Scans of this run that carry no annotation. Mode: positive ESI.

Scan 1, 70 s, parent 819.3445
144.0657 8
160.0427 45
162.0764 43
163.1080 76
176.0703 45
193.0971 21
217.0647 14
289.1400 22
335.1060 13
819.3425 100

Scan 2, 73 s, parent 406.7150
114.0376 8
139.1235 12
146.0601 23
160.0426 33
162.0761 17
188.0706 100
205.0970 74
227.0787 27

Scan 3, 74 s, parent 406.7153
82.0652 3
114.0370 8
139.1235 14
146.0599 21
160.0428 40
162.0758 27
188.0706 100
205.0969 71
217.0631 8
227.0794 36

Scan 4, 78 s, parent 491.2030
114.0372 16
144.0650 6
160.0427 100
162.0762 22
176.0715 20
217.0640 12
289.1394 18
335.1066 6
482.1969 7
491.2017 24

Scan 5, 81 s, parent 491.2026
114.0375 18
144.0656 10
160.0426 100
162.0765 21
176.0713 23
217.0641 14
307.1502 15
411.6852 6
482.1997 8
491.2020 28

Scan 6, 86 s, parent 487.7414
111.0435 5
114.0375 15
139.1236 7
160.0426 100
162.0764 18
176.0708 16
307.1497 15
335.1062 7
408.2236 7
482.1965 7

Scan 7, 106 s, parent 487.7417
97.0285 3
114.0373 18
144.0657 6
160.0429 100
162.0761 17
176.0707 21
217.0640 15
289.1403 14
335.1071 8

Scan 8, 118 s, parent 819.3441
160.0428 45
162.0762 46
163.1081 80
176.0709 50
193.0972 22
217.0646 12
289.1396 29
307.1504 11
335.1060 20
819.3435 100

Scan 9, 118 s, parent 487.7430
114.0374 26
144.0661 9
160.0427 100
176.0705 20
202.0338 5
217.0640 21
289.1408 16
335.1087 5
482.1982 6

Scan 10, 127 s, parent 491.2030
114.0374 14
160.0429 100
162.0769 15
176.0705 17
217.0648 13
220.0435 8
271.1295 10
289.1395 16
307.1512 16
491.2018 28

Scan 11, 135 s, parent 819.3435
160.0428 38
162.0761 38
163.1079 73
176.0710 45
193.0975 18
217.0647 11
289.1400 24
335.1061 16
337.1398 8
819.3427 100

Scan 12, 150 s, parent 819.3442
160.0428 43
162.0763 37
163.1079 70
176.0709 45
193.0972 19
217.0645 9
289.1392 22
335.1073 16
337.1397 9
819.3425 100

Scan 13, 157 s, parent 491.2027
114.0376 14
144.0661 8
160.0427 100
162.0769 17
176.0709 19
217.0643 14
271.1291 11
289.1395 17
307.1509 14
491.2022 27

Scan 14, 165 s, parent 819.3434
160.0428 40
162.0757 39
163.1077 77
176.0706 44
193.0971 20
217.0647 9
289.1399 28
307.1500 8
335.1059 18
819.3409 100

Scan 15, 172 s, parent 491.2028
114.0376 17
144.0655 7
160.0427 100
162.0762 18
176.0710 21
217.0646 17
220.0444 7
289.1403 18
307.1504 16
491.2014 27

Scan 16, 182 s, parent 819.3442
160.0428 40
162.0759 40
163.1075 76
176.0707 49
193.0973 19
217.0640 11
289.1390 25
335.1073 16
337.1391 10
819.3417 100

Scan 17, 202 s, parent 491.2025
114.0372 17
144.0658 7
160.0428 100
162.0765 22
176.0711 21
217.0647 14
220.0441 8
289.1389 19
482.1971 8
491.2015 28

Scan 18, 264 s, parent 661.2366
100.0398 3
128.0533 12
174.0586 47
177.1018 8
309.1271 100
353.1163 33

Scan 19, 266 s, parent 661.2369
128.0529 12
174.0587 45
177.1025 9
263.1210 8
309.1267 100
353.1169 29

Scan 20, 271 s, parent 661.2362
128.0525 10
136.0756 5
174.0582 42
177.1022 7
263.1214 8
309.1264 100
353.1164 31

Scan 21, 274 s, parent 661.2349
128.0526 13
160.0422 16
174.0584 48
177.1020 10
263.1204 8
309.1266 100
353.1164 31

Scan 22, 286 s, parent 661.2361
128.0528 11
136.0759 5
160.0427 14
174.0582 44
177.1024 6
263.1211 7
309.1269 100
353.1164 26

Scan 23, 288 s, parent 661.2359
128.0527 13
160.0431 15
174.0585 45
177.1026 8
263.1213 8
309.1269 100
353.1168 30

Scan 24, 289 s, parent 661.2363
100.0390 2
128.0528 12
136.0755 5
160.0427 15
174.0583 48
177.1022 9
217.0641 3
263.1219 8
309.1268 100
353.1165 25

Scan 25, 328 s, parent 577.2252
114.0370 15
144.0647 5
160.0424 100
163.1073 32
193.0966 6
217.0651 18
335.1039 9
338.1712 14
497.7073 7
577.2245 26

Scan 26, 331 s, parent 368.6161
87.0257 4
122.0711 40
160.0426 100
217.0638 16
335.1058 11

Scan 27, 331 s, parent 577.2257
114.0369 10
144.0651 6
160.0422 100
176.0707 24
217.0650 16
335.1046 9
355.0632 7
577.2247 25

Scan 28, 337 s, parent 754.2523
160.0422 48
162.0759 15
176.0703 12
217.0632 7
261.0218 10
335.1061 10
337.1381 7
355.0628 100
577.2236 30
658.2724 5

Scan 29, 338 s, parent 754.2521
160.0423 44
162.0759 14
176.0704 12
217.0635 5
261.0206 10
335.1061 10
337.1387 6
355.0629 100
577.2236 28
658.2762 5

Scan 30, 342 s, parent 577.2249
114.0365 9
144.0654 5
160.0423 100
162.0762 22
176.0705 23
217.0639 16
335.1057 10
577.2239 30

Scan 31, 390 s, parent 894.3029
90.0547 7
160.0422 68
176.0708 3
208.0968 11
217.0636 13
309.1260 8
335.1057 24
353.1163 9
367.1318 100

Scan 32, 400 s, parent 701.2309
90.0548 9
160.0424 70
176.0709 4
208.0967 9
217.0644 24
220.0428 8
234.0582 5
335.1064 24
367.1320 100
369.1330 5

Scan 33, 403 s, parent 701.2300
90.0546 6
160.0419 61
161.0449 4
208.0961 8
217.0633 20
220.0418 8
335.1048 21
367.1311 100
368.1342 19
369.1310 6

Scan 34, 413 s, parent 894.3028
90.0546 5
160.0422 75
174.0583 5
208.0967 10
217.0635 14
309.1263 14
335.1058 23
353.1166 21
367.1322 100
528.1797 7

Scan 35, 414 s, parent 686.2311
114.0368 4
160.0425 100
161.0454 7
174.0584 7
176.0704 70
177.0742 7
217.0641 6
309.1266 4
335.1059 54
353.1167 15

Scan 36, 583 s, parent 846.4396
107.0848 2
119.0853 100
135.0804 35
415.2121 53

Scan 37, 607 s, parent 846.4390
107.0849 2
119.0850 100
120.0886 9
129.0540 5
135.0800 36
147.0648 6
281.1378 10
415.2104 54
432.2365 23

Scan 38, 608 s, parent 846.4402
107.0851 2
119.0850 100
120.0884 9
129.0541 5
135.0799 34
147.0646 5
281.1376 12
415.2103 60
432.2370 26

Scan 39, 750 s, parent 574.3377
149.0231 100
150.0265 8
184.0734 4
205.0858 38
279.1588 44

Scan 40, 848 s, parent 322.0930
71.0859 5
99.0796 7
167.9937 71
224.0201 100
322.0926 33

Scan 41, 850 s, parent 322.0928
99.0803 5
167.9933 66
181.0010 5
224.0197 100
322.0924 34

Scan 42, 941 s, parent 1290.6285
581.2424 4
637.3047 100
654.3301 22
659.2859 3
972.9773 2
974.9572 2
1273.6000 7
1290.6262 31

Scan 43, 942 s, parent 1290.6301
637.3048 100
654.3322 25
972.4802 2
1273.6021 8
1290.6267 32

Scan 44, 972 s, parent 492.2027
119.0859 5
177.1272 71
272.0198 26
492.2016 100

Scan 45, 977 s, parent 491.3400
250.0626 34
306.1255 89
362.1882 100
418.2495 17
474.3125 94

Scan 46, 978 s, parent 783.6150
86.0964 4
184.0731 100
306.1254 9
362.1877 81
418.2502 49
474.3127 73

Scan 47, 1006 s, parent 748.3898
71.0856 3
85.0652 3
99.0802 13
167.9934 100
184.0735 38
362.1268 14
748.3895 61

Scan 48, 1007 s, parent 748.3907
85.0644 5
99.0803 12
167.9933 100
184.0731 42
195.1374 7
748.3889 72

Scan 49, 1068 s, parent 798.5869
71.0853 5
113.1323 11
149.0231 100
150.0267 8
167.0337 30
184.0732 15
261.1484 3
279.1586 8
391.2834 35
413.2659 19

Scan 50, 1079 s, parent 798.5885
71.0855 4
113.1323 12
149.0233 100
167.0340 28
184.0734 78
279.1592 8
391.2844 45
413.2666 25

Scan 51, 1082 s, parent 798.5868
86.0964 5
113.1325 7
149.0233 68
167.0338 17
184.0734 100
279.1593 5
391.2841 26
796.5850 16

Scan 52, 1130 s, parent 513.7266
72.0444 4
99.0436 6
167.9932 100
184.1693 11
212.1640 35
430.2338 9
513.7261 44

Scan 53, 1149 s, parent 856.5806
86.0967 4
184.0733 100
854.5680 18
856.5801 19

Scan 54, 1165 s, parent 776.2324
73.0465 15
184.0737 100
223.0643 18
281.0519 16
285.0107 9
299.0631 13
355.0704 26
371.1019 23
445.1190 11
774.6002 12

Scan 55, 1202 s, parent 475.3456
136.9543 15
150.9698 23
166.9651 12
193.0168 100
209.0120 19
211.0271 14
249.0794 35
265.0750 12
267.0904 17
475.3445 69

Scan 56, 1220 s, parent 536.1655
73.0467 39
147.0656 61
149.0449 44
221.0843 14
281.0510 100
299.0618 69
326.9662 16
503.1071 24
519.1384 16
536.1646 16

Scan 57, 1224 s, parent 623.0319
289.9437 18
331.9543 32
351.9594 21
383.1413 31
393.9696 52
439.2032 69
455.9875 39
495.2661 56
540.0058 98
607.3896 100

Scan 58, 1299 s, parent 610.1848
73.0467 89
147.0659 50
149.0453 32
221.0849 67
266.9998 57
281.0517 48
285.0106 40
299.0626 29
355.0705 100
610.1840 71

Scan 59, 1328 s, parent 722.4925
184.0730 14
439.2024 23
495.2644 84
551.3270 43
663.4506 100
685.4328 10

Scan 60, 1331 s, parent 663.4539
307.1092 4
327.0783 4
363.1720 2
383.1403 24
439.2026 70
495.2656 100
551.3279 14
607.3900 15
663.4517 67

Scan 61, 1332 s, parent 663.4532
307.1096 3
327.0788 4
363.1721 3
383.1408 21
439.2036 71
495.2662 100
551.3297 13
607.3911 15
663.4534 63

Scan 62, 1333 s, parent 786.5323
86.0981 4
124.0872 45
184.0738 100
663.4536 10

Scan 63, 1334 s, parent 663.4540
307.1103 3
327.0794 3
363.1721 3
383.1412 22
439.2040 70
495.2666 100
551.3295 14
607.3918 16
663.4536 68

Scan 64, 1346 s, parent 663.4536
147.1179 3
307.1106 4
383.1416 23
439.2040 71
495.2673 100
551.3305 13
607.3922 18
663.4534 82

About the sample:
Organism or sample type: Mus musculus
Acquired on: impact II
Preparation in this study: Extracts of adherent cells and conditioned media analysed by LC-MS/MS on a Bruker impact II qTOF.
Sample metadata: time: 3 h post exposure; strain: RAW264.7; treatment: unexposed control; material: conditioned medium
Title: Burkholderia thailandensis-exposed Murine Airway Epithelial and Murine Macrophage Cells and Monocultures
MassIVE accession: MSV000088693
